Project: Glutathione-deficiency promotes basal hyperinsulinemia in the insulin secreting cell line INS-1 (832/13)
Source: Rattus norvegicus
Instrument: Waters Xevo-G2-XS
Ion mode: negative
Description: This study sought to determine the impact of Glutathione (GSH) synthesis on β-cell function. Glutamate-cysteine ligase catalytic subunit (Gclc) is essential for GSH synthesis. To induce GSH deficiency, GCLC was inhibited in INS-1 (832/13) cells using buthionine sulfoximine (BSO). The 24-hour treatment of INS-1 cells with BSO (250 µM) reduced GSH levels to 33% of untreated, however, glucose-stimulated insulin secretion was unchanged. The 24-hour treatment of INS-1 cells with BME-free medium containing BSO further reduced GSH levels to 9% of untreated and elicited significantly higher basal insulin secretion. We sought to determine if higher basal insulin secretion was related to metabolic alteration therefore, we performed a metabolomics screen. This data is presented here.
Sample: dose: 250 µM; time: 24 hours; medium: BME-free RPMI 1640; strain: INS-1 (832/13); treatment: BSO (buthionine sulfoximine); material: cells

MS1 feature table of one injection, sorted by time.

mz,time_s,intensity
218.097,36,3.3e4
366.150,36,3.0e4
363.326,36,2.4e4
146.964,36,2.3e4
541.321,36,1.6e4
361.311,36,9.6e3
412.250,36,9.5e3
414.266,36,8.9e3
383.294,36,8.7e3
427.262,36,8.2e3
503.276,36,6.3e3
438.269,36,6.1e3
665.354,36,5.9e3
401.897,36,5.0e3
430.299,36,5.0e3
333.279,37,8.4e4
359.294,37,3.8e4
410.236,37,1.9e4
223.133,37,1.6e4
340.328,37,1.2e4
255.032,37,9.0e3
318.150,37,6.5e3
645.325,37,5.8e3
336.298,37,5.7e3
353.341,37,5.2e3
188.038,37,5.1e4
467.264,37,2.3e4
319.263,37,1.6e4
659.503,37,7.9e3
373.180,37,5.3e3
404.282,37,5.2e3
299.202,37,6.5e4
295.263,37,5.0e4
303.549,37,4.9e4
297.279,37,2.5e4
635.499,37,2.2e4
371.219,37,1.3e4
637.514,37,1.1e4
613.516,37,1.1e4
615.531,37,1.0e4
407.350,37,1.0e4
291.232,37,9.4e3
663.403,37,9.3e3
293.247,37,9.2e3
425.128,37,7.4e3
661.517,37,7.2e3
150.000,37,6.7e3
681.490,37,5.4e3
282.560,38,8.0e4
609.486,38,6.2e4
633.486,38,5.1e4
607.470,38,4.4e4
349.236,38,3.6e4
470.208,38,3.5e4
393.227,38,2.8e4
286.550,38,2.5e4
366.226,38,2.2e4
611.500,38,1.9e4
629.456,38,1.6e4
533.202,38,1.6e4
412.211,38,1.2e4
475.243,38,7.8e3
657.497,38,7.7e3
654.464,38,6.6e3
679.471,38,5.0e3
656.483,38,4.9e3
285.441,38,5.9e4
368.241,38,3.9e4
631.469,38,3.1e4
180.033,38,2.6e4
286.439,38,2.6e4
895.772,38,7.6e3
351.252,38,6.1e4
891.743,38,1.3e4
893.755,38,1.1e4
889.725,38,9.0e3
390.468,38,6.2e3
583.471,39,7.8e4
93.032,39,7.3e4
228.069,39,4.5e4
573.483,39,8.7e3
887.707,39,6.1e3
950.483,39,5.7e3
581.455,39,4.5e4
280.540,39,4.2e4
347.220,39,2.9e4
164.016,39,1.3e4
575.501,39,8.1e3
571.469,39,7.2e3
1171.764,39,5.2e3
171.011,39,5.9e4
386.236,39,3.4e4
605.456,39,1.8e4
579.438,39,1.2e4
374.238,39,1.1e4
376.251,39,1.0e4
863.709,39,7.6e3
199.133,39,7.2e3
577.459,39,6.4e3
235.136,39,5.7e3
174.021,39,1.3e4
547.466,39,1.3e4
839.707,39,9.8e3
835.682,39,8.4e3
545.454,39,5.7e3
345.203,39,5.3e3
360.222,40,5.6e4
531.438,40,5.4e4
555.438,40,4.6e4
259.241,40,4.1e4
253.504,40,4.1e4
340.207,40,3.8e4
811.679,40,2.3e4
601.445,40,1.5e4
549.426,40,1.5e4
151.038,40,8.3e3
275.202,40,7.4e3
384.222,40,6.9e3
687.338,40,6.2e3
249.032,40,4.6e4
337.234,40,4.4e4
193.089,40,2.1e4
468.216,40,1.9e4
348.223,40,1.1e4
731.599,40,8.2e3
385.295,40,7.3e3
436.296,40,6.8e3
904.500,40,6.1e3
334.206,40,5.4e4
1097.743,40,3.4e4
239.201,40,2.2e4
1143.729,40,1.9e4
182.045,40,1.8e4
519.439,40,1.7e4
1119.727,40,1.5e4
483.169,40,9.6e3
887.508,40,9.4e3
187.096,40,8.4e3
138.055,40,7.4e3
1147.765,40,6.4e3
1125.781,40,6.2e3
529.420,40,5.5e3
933.493,40,5.1e3
843.815,41,8.3e4
857.535,41,8.2e4
829.504,41,4.6e4
866.046,41,4.3e4
867.816,41,4.1e4
505.423,41,4.1e4
341.190,41,3.0e4
320.189,41,1.7e4
855.521,41,1.5e4
244.064,41,1.3e4
1095.732,41,1.2e4
1073.742,41,1.0e4
893.540,41,6.6e3
853.505,41,6.1e3
1093.712,41,5.1e3
831.519,41,7.2e4
794.019,41,4.7e4
1069.712,41,1.4e4
306.173,41,1.4e4
316.085,41,1.2e4
167.061,41,8.8e3
477.395,41,6.3e3
827.492,41,5.8e3
178.098,41,5.4e3
1045.709,41,5.2e3
213.186,41,8.4e4
792.007,41,6.0e4
803.495,41,2.1e4
886.614,41,1.4e4
263.023,41,1.4e4
434.231,41,1.4e4
349.145,41,1.3e4
537.259,41,8.7e3
888.621,41,8.1e3
814.481,41,6.3e3
747.141,42,7.7e4
763.459,42,6.4e4
729.475,42,5.5e4
770.012,42,5.2e4
743.987,42,4.2e4
747.003,42,4.1e4
753.472,42,2.5e4
491.282,42,8.3e3
435.237,42,6.7e3
357.150,42,8.0e4
661.522,42,7.2e4
691.454,42,5.9e4
713.440,42,3.4e4
364.179,42,2.8e4
689.440,42,1.8e4
677.548,42,1.7e4
343.159,42,1.6e4
476.225,42,1.4e4
737.441,42,1.4e4
673.521,42,7.9e3
675.536,42,4.6e4
515.303,42,3.9e4
